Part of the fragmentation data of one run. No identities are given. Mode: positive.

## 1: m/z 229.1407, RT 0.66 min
101.060 89
101.965 9
111.044 100
111.962 9
113.963 21
114.947 16
114.966 21
116.963 12
129.054 17
139.956 28
139.979 7
141.971 7
146.974 27
155.975 5
156.959 23
157.966 19
187.979 22

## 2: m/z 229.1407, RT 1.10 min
101.060 100
102.965 3
111.044 88
129.055 17

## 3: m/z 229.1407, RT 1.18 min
101.059 99
111.044 100
119.087 3
129.054 14

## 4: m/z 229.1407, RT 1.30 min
101.060 100
111.044 69
129.055 18
145.928 2

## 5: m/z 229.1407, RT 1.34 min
101.060 100
111.044 94
119.086 3
129.054 15

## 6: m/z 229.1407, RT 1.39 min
100.957 2
101.060 100
111.044 92
129.054 14

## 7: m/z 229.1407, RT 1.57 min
101.059 96
111.044 100
115.036 5
129.055 12

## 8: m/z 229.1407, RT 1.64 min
101.059 100
111.044 99
115.036 7
129.055 16

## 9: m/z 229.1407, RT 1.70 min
101.060 100
111.044 96
129.055 11

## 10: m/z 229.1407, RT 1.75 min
101.060 100
111.044 99
129.055 13
141.090 3

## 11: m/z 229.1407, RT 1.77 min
101.059 100
101.964 3
111.044 81
129.054 20

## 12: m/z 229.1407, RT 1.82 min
101.060 82
111.044 100
115.034 5
129.055 13

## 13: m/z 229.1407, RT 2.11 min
101.060 100
111.044 88
129.054 17

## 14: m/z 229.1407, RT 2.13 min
101.059 100
111.044 95
129.054 17

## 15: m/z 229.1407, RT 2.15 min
101.060 100
111.044 98
129.055 16
147.116 5

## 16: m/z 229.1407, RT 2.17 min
101.059 100
111.044 91
115.037 4
129.054 12

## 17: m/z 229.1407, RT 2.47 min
101.060 100
111.044 80
129.055 11

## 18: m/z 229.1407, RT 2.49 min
101.060 98
111.044 100
119.084 3
129.055 16

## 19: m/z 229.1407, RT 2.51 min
101.060 100
111.044 85
116.070 4
129.055 20

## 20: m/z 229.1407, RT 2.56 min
101.060 93
111.044 100
129.054 15
141.088 3

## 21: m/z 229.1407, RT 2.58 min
101.060 100
101.965 4
111.044 86
129.055 13

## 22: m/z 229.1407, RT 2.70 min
101.060 100
111.044 88
116.071 4
129.054 27

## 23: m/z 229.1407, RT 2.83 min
101.060 92
111.044 100
129.055 19

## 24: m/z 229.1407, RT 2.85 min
101.060 100
105.070 3
111.044 73
129.055 12

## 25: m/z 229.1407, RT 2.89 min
101.060 69
111.044 100
116.071 2
129.054 19

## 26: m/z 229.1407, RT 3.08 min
101.059 100
111.044 97
129.055 22
211.097 4

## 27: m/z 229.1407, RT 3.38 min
101.060 100
101.097 5
111.043 87
129.055 13

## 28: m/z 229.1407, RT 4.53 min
101.059 100
111.044 98
112.114 5
129.054 14

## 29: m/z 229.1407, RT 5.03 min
101.060 99
101.965 5
111.044 100
129.054 21

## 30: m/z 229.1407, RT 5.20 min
101.059 100
111.044 80
129.054 17
147.119 4

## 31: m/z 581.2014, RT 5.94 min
111.044 8
331.097 3
335.091 3
349.105 4
355.095 3
361.108 2
373.107 10
377.104 2
391.116 8
399.126 3
409.123 3
415.118 2
417.134 11
433.129 2
435.145 12
453.151 2
481.151 4
483.145 4
501.153 6
505.148 2
519.162 6
521.176 8
527.170 4
535.190 12
539.193 5
545.181 71
563.190 100
581.195 54

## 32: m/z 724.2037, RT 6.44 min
111.044 4
492.113 14
494.094 4
516.111 7
534.122 9
560.139 8
578.151 6
595.159 2
601.159 2
626.144 4
644.154 4
662.167 4
688.189 7
706.133 3
706.195 100
724.206 82

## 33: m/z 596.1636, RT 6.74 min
130.051 8
162.022 7
363.067 8
387.069 21
431.094 12
450.103 18
450.127 9
467.115 5
473.108 6
492.111 100
502.093 11
504.109 11
508.132 3
516.110 13
522.123 23
534.117 13
536.137 11
560.137 17
578.149 34
578.167 30

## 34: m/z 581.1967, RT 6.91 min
391.114 5
501.145 2
519.156 4
521.170 6
535.188 32
545.185 7
563.185 42
581.193 100

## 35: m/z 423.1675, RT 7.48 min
189.028 25
201.068 2
257.128 49
423.168 100

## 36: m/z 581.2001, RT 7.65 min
111.043 6
373.109 11
389.103 5
391.116 11
417.134 6
435.141 8
453.153 9
483.138 5
501.153 5
519.164 10
521.171 7
535.192 19
545.181 47
563.190 100
581.197 69

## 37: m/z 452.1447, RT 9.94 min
239.149 3
334.077 4
347.093 22
348.095 100
358.081 6
359.090 7
360.095 41
371.091 5
372.095 40
374.112 9
377.099 3
378.106 23
388.128 6
390.103 7
398.110 6
416.121 71
434.132 10
452.146 2

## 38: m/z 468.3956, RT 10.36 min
133.086 39
177.112 17
184.165 2
195.122 4
221.140 4
239.148 3
283.175 71
311.295 20
328.321 25
368.353 100
412.376 2

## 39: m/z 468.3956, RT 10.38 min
133.086 40
177.112 27
184.170 1
195.122 4
221.139 2
239.148 5
283.175 100
311.294 10
328.322 11
368.352 55
412.380 3

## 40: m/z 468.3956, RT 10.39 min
133.086 39
177.112 28
195.124 6
221.139 2
239.148 5
265.165 2
283.175 100
311.294 9
328.321 10
368.353 53
394.368 1
412.378 2

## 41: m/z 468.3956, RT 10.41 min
133.086 39
151.094 1
177.112 25
195.123 6
221.138 3
239.149 5
283.175 100
311.295 4
328.321 4
368.353 23
412.379 1

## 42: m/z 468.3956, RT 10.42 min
133.086 40
177.112 24
195.123 5
221.138 4
239.150 5
283.175 100
311.294 6
328.323 4
368.352 22

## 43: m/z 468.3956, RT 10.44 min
133.086 36
177.112 24
195.123 8
221.138 4
239.149 5
265.165 1
283.175 100
311.295 2
328.322 2
368.352 10

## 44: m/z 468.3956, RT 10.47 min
133.086 39
177.112 24
195.122 5
221.139 2
239.149 6
265.164 1
283.175 100
311.296 2
328.321 2
368.352 8
451.361 1

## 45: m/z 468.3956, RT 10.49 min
133.086 45
151.097 2
177.112 27
195.122 7
221.138 3
239.149 6
283.175 100
311.294 1
328.323 1
368.353 6
451.362 1

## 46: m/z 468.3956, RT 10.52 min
133.086 43
177.112 29
195.122 4
221.138 1
239.148 5
265.163 1
283.175 100
311.294 2
368.351 6

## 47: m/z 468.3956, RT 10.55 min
133.086 38
177.112 31
221.140 5
239.149 9
283.175 100
311.295 8
368.352 24
427.219 12

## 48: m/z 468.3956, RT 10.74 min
133.086 72
169.197 11
177.111 40
195.123 7
221.139 6
239.150 11
257.247 18
283.175 100
301.274 11
368.353 41
451.360 55

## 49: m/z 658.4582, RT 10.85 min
133.085 12
177.111 13
221.138 7
265.164 6
309.189 4
371.228 3
415.254 3
441.270 3
459.280 100
617.102 6
641.477 6

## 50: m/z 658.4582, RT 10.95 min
131.074 1
133.085 14
177.111 12
221.139 5
265.164 4
309.191 3
353.216 1
371.226 4
415.251 4
459.280 100
641.483 4

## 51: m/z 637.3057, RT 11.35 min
393.087 1
469.116 1
525.180 10
581.243 81
637.306 100

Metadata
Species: Streptomyces sp. MBT84
Mass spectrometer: Shimadzu 9030 QTOF mass spectrometer
Medium: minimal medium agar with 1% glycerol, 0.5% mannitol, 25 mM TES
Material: agar culture extract
Treatment: control (no catechol)
Time: 5 days
Dataset: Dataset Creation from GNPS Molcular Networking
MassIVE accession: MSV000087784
